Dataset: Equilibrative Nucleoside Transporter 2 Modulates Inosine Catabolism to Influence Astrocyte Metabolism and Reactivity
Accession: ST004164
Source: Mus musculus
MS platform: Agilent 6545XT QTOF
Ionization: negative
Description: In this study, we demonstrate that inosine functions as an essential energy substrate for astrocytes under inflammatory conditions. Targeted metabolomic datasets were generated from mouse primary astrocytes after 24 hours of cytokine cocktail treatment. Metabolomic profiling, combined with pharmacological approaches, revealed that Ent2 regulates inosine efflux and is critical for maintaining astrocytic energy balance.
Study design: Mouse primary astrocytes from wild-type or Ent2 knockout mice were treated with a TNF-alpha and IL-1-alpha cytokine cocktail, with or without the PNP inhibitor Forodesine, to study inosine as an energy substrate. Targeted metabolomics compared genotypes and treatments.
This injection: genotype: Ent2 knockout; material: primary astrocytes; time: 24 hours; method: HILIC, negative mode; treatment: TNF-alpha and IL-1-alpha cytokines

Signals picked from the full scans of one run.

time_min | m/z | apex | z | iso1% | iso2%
1.87 | 198.0 | 5.5e3 | 1 | 10 | -
1.88 | 135.0 | 2.5e3 | - | - | -
1.88 | 92.9 | 2.2e3 | - | - | -
1.88 | 94.9 | 1.5e3 | - | - | -
1.88 | 134.0 | 1.2e3 | - | - | -
1.88 | 166.0 | 1.1e3 | - | - | -
1.88 | 146.0 | 1.0e3 | - | - | -
1.88 | 189.0 | 7.1e2 | - | - | -
1.88 | 237.0 | 7.0e2 | - | - | -
1.88 | 136.9 | 4.6e2 | - | - | -
1.88 | 88.0 | 4.5e2 | - | - | -
1.89 | 258.9 | 3.1e3 | 1 | 15 | -
1.89 | 200.0 | 2.0e3 | - | - | -
1.89 | 257.9 | 5.9e2 | - | - | -
1.90 | 199.0 | 1.6e3 | - | - | -
1.90 | 181.0 | 6.9e2 | - | - | -
1.91 | 97.0 | 1.5e3 | - | - | -
1.92 | 53.0 | 4.8e2 | - | - | -
2.10 | 199.0 | 9.2e2 | - | - | -
2.11 | 100.0 | 8.9e2 | - | - | -
2.11 | 257.9 | 7.3e2 | - | - | -
2.12 | 258.9 | 3.5e3 | 1 | 17 | 11
2.12 | 146.0 | 1.6e3 | - | - | -
2.12 | 203.0 | 5.3e2 | - | - | -
2.12 | 85.0 | 4.4e3 | - | - | -
2.12 | 92.9 | 2.0e3 | - | - | -
2.12 | 94.9 | 1.0e3 | - | - | -
2.12 | 232.9 | 6.2e2 | - | - | -
2.13 | 83.0 | 1.4e4 | 1 | 4 | -
2.13 | 67.0 | 7.7e2 | - | - | -
2.14 | 98.9 | 2.2e5 | 1 | 0 | 24
2.14 | 134.9 | 1.0e3 | - | - | -
2.14 | 136.9 | 5.0e2 | - | - | -
2.16 | 157.0 | 1.2e3 | - | - | -
2.16 | 118.0 | 6.5e2 | - | - | -
2.17 | 175.1 | 4.7e2 | - | - | -
2.18 | 219.0 | 5.6e2 | - | - | -
2.20 | 100.0 | 5.8e2 | - | - | -
2.21 | 164.1 | 6.6e2 | - | - | -
2.21 | 267.1 | 5.3e2 | - | - | -
2.24 | 89.0 | 9.2e2 | - | - | -
2.30 | 355.1 | 9.0e2 | - | - | -
2.36 | 260.1 | 4.8e3 | 1 | 10 | -
2.36 | 216.1 | 2.1e3 | - | - | -
2.36 | 159.1 | 1.6e3 | - | - | -
2.39 | 154.9 | 4.2e2 | - | - | -
2.40 | 218.1 | 1.9e3 | - | - | -
2.43 | 65.0 | 5.9e2 | - | - | -
2.43 | 141.0 | 5.0e2 | - | - | -
2.44 | 59.0 | 4.8e2 | - | - | -
2.45 | 130.1 | 1.5e3 | - | - | -
2.45 | 72.0 | 7.6e2 | - | - | -
2.47 | 72.0 | 1.2e3 | - | - | -
2.48 | 134.1 | 6.6e2 | - | - | -
2.48 | 140.0 | 4.8e2 | - | - | -
2.48 | 199.0 | 4.1e2 | - | - | -
2.49 | 214.0 | 4.9e4 | 1 | 6 | 22
2.49 | 197.0 | 1.5e3 | - | - | -
2.49 | 117.0 | 8.8e2 | - | - | -
2.49 | 236.0 | 5.2e2 | - | - | -
2.50 | 451.0 | 4.3e2 | - | - | -
2.52 | 217.0 | 6.2e2 | - | - | -
2.53 | 151.0 | 2.4e3 | - | - | -
2.54 | 328.0 | 2.7e3 | - | - | -
2.55 | 219.0 | 1.0e3 | - | - | -
2.55 | 148.0 | 1.0e3 | - | - | -
2.55 | 334.1 | 7.0e2 | - | - | -
2.56 | 212.0 | 1.5e3 | - | - | -
2.56 | 153.0 | 5.7e2 | - | - | -
2.57 | 237.1 | 3.1e3 | - | - | -
2.57 | 74.0 | 4.5e2 | - | - | -
2.58 | 128.0 | 9.4e3 | 1 | 4 | -
2.58 | 146.0 | 6.4e2 | - | - | -
2.59 | 165.0 | 1.1e3 | - | - | -
2.61 | 77.0 | 2.0e3 | - | - | -
2.63 | 199.0 | 4.4e2 | - | - | -
2.64 | 77.0 | 1.3e3 | - | - | -
2.66 | 173.0 | 4.8e2 | - | - | -
2.70 | 121.0 | 3.2e3 | - | - | -
2.72 | 249.0 | 1.4e3 | - | - | -
2.72 | 187.1 | 4.1e2 | - | - | -
2.76 | 146.0 | 1.4e3 | - | - | -
2.76 | 190.0 | 5.7e2 | - | - | -
2.80 | 271.0 | 2.1e3 | - | - | -
2.86 | 352.1 | 2.8e3 | - | - | -
2.86 | 206.0 | 4.8e2 | - | - | -
2.87 | 141.0 | 4.0e2 | - | - | -
2.89 | 249.0 | 1.8e3 | - | - | -
2.91 | 180.1 | 6.2e2 | - | - | -
2.92 | 67.0 | 4.2e2 | - | - | -
2.94 | 85.0 | 4.9e2 | - | - | -
2.95 | 116.1 | 8.5e2 | - | - | -
2.95 | 173.0 | 4.1e2 | - | - | -
2.98 | 271.0 | 2.3e3 | - | - | -
2.98 | 95.0 | 7.2e2 | - | - | -
3.01 | 237.1 | 9.9e2 | - | - | -
3.03 | 128.0 | 5.2e3 | - | - | -
3.06 | 124.0 | 1.1e5 | 1 | 2 | 3
3.06 | 80.0 | 4.2e4 | 1 | 1 | 3
3.06 | 249.0 | 3.0e3 | - | - | -
3.07 | 146.0 | 4.0e2 | - | - | -
3.11 | 173.0 | 4.2e2 | - | - | -
3.13 | 114.1 | 1.1e3 | - | - | -
3.13 | 206.0 | 4.1e2 | - | - | -
3.14 | 201.0 | 9.3e2 | - | - | -
3.15 | 199.0 | 4.2e2 | - | - | -
3.16 | 217.0 | 1.3e3 | - | - | -
3.16 | 181.1 | 7.4e2 | - | - | -
3.19 | 154.9 | 6.1e2 | - | - | -
3.20 | 173.0 | 8.0e2 | - | - | -
3.20 | 187.1 | 7.0e2 | - | - | -
3.25 | 350.9 | 8.3e2 | - | - | -
3.26 | 119.0 | 3.0e3 | - | - | -
3.26 | 294.9 | 1.8e3 | - | - | -
3.26 | 394.9 | 8.9e2 | - | - | -
3.26 | 392.9 | 3.5e3 | - | - | -
3.26 | 141.0 | 2.3e3 | - | - | -
3.26 | 490.9 | 2.1e3 | - | - | -
3.26 | 115.0 | 1.5e3 | - | - | -
3.26 | 159.0 | 8.6e2 | - | - | -
3.26 | 492.9 | 7.7e2 | - | - | -
3.26 | 644.8 | 6.9e2 | - | - | -
3.26 | 546.8 | 5.5e2 | - | - | -
3.27 | 588.8 | 4.0e3 | 1 | 10 | -
3.27 | 742.8 | 6.6e2 | - | - | -
3.27 | 840.7 | 4.7e2 | - | - | -
3.28 | 408.9 | 5.0e3 | 1 | 7 | 23
3.28 | 310.9 | 3.1e3 | - | - | -
3.28 | 938.7 | 4.1e2 | - | - | -
3.29 | 312.9 | 7.1e2 | - | - | -
3.29 | 903.7 | 4.2e2 | 1 | 73 | -
3.30 | 686.8 | 5.7e3 | 1 | 11 | -
3.30 | 506.9 | 4.0e3 | 1 | 9 | 30
3.30 | 590.8 | 1.4e3 | - | - | -
3.30 | 606.9 | 9.0e2 | - | - | -
3.30 | 787.8 | 4.0e2 | - | - | -
3.31 | 604.9 | 2.6e3 | 1 | 12 | -
3.31 | 688.8 | 2.4e3 | 1 | 12 | 20
3.31 | 785.8 | 7.2e2 | - | - | -
3.31 | 952.7 | 4.2e2 | 1 | 78 | -
3.31 | 981.7 | 9.0e2 | - | - | -
3.31 | 788.8 | 6.3e2 | - | - | -
3.31 | 143.0 | 6.0e2 | - | - | -
3.32 | 786.8 | 2.5e3 | - | - | -
3.32 | 1082.7 | 4.9e2 | - | - | -
3.33 | 784.8 | 4.6e3 | - | - | -
3.33 | 884.8 | 2.2e3 | 1 | 18 | 23
3.33 | 1080.7 | 1.4e3 | - | - | -
3.34 | 980.7 | 3.5e3 | - | - | -
3.34 | 882.8 | 3.4e3 | 1 | 17 | -
3.34 | 256.0 | 1.2e3 | - | - | -
3.34 | 984.7 | 8.0e2 | - | - | -
3.35 | 842.8 | 1.0e4 | - | - | -
3.35 | 982.7 | 2.8e3 | - | - | -
3.36 | 940.8 | 4.7e3 | - | - | -
3.36 | 1078.7 | 1.5e3 | 1 | 32 | -
3.39 | 650.9 | 1.8e3 | - | - | -
3.39 | 1276.7 | 6.0e2 | - | - | -
3.39 | 983.7 | 5.3e2 | - | - | -
3.40 | 646.9 | 5.3e4 | - | - | -
3.40 | 1178.7 | 9.2e2 | - | - | -
3.40 | 1176.7 | 7.5e2 | - | - | -
3.40 | 160.0 | 7.4e2 | - | - | -
3.44 | 1010.8 | 4.5e2 | - | - | -
3.45 | 157.0 | 4.0e5 | 1 | 3 | -
3.45 | 647.9 | 3.9e3 | - | - | -
3.45 | 60.0 | 2.4e3 | - | - | -
3.46 | 744.9 | 3.7e4 | - | - | -
3.46 | 648.9 | 1.7e4 | 1 | 9 | -
3.46 | 257.0 | 2.7e3 | - | - | -
3.46 | 748.8 | 1.9e3 | 1 | 17 | -
3.46 | 1274.7 | 4.6e2 | - | - | -
3.48 | 353.9 | 4.6e3 | - | - | -
3.48 | 356.9 | 8.1e2 | - | - | -
3.49 | 746.8 | 1.5e4 | - | - | -
3.49 | 1234.7 | 6.7e2 | - | - | -
3.49 | 1089.8 | 4.1e2 | - | - | -
3.50 | 59.0 | 1.8e5 | - | - | -
3.50 | 842.8 | 1.8e4 | - | - | -
3.50 | 1039.8 | 1.1e3 | - | - | -
3.50 | 990.8 | 4.2e2 | - | - | -
3.50 | 844.8 | 8.6e3 | 1 | 14 | -
3.52 | 552.9 | 1.3e3 | - | - | -
3.52 | 944.8 | 1.0e3 | - | - | -
3.52 | 1334.7 | 5.6e2 | - | - | -
3.53 | 549.9 | 3.3e3 | - | - | -
3.53 | 745.9 | 3.0e3 | - | - | -
3.53 | 1040.8 | 2.4e3 | 1 | 29 | -
3.53 | 1136.8 | 1.1e3 | 1 | 64 | -
3.54 | 940.8 | 7.4e3 | 1 | 17 | -
3.54 | 943.8 | 8.7e2 | - | - | -
3.54 | 1186.7 | 5.1e2 | 1 | 86 | -
3.54 | 1332.7 | 4.2e2 | - | - | -
3.55 | 255.0 | 2.6e4 | - | - | -
3.55 | 354.9 | 1.5e4 | - | - | -
3.55 | 450.9 | 1.0e5 | 1 | 5 | -
3.55 | 1038.8 | 3.1e3 | - | - | -
3.55 | 846.8 | 1.6e3 | 1 | 18 | -
3.55 | 1235.7 | 5.9e2 | - | - | -
3.56 | 352.9 | 1.1e5 | - | - | -
